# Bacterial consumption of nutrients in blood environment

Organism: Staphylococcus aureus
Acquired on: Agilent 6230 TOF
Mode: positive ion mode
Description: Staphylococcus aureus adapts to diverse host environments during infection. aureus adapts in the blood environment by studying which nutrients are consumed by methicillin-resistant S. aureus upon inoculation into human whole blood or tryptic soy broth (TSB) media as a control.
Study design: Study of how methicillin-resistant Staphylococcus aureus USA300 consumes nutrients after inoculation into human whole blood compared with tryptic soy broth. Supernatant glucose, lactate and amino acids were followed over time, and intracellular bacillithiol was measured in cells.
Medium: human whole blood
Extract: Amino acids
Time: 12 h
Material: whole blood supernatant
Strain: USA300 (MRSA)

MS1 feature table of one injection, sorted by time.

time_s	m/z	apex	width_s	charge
818	429.266	8.6e3	12	-
818	200.034	8.1e3	9	-
818	216.074	8.0e3	9	-
819	194.162	2.1e4	22	-
819	228.098	1.7e4	14	-
819	327.122	9.1e3	11	-
820	263.093	1.4e4	19	-
820	297.148	7.6e3	8	-
821	251.121	1.9e4	86	-
821	283.104	1.4e4	84	-
821	172.088	7.1e3	41	-
822	218.147	6.9e3	18	-
823	222.110	1.1e4	54	-
823	309.143	9.7e3	14	-
823	159.001	8.8e3	10	-
823	213.145	8.6e3	37	-
823	219.062	6.8e3	9	-
824	262.099	9.2e3	10	-
824	335.299	9.0e3	10	-
824	351.182	8.0e3	14	-
824	285.277	7.8e3	7	-
825	293.144	2.0e4	17	-
825	280.190	9.0e3	8	-
825	307.136	9.0e3	25	-
825	203.095	7.6e3	8	-
825	279.212	7.0e3	19	-
827	271.108	1.6e4	17	-
827	281.154	9.9e3	19	-
828	196.093	1.4e4	29	-
828	309.140	9.7e3	7	-
829	235.083	1.2e4	12	-
829	263.172	9.2e3	12	-
830	323.041	7.5e3	6	-
830	315.033	7.3e3	30	-
830	323.169	7.0e3	9	-
831	246.124	9.5e3	67	-
831	587.277	9.3e3	374	-
831	445.296	7.5e3	16	-
832	158.082	9.4e3	91	-
832	232.108	9.0e3	15	-
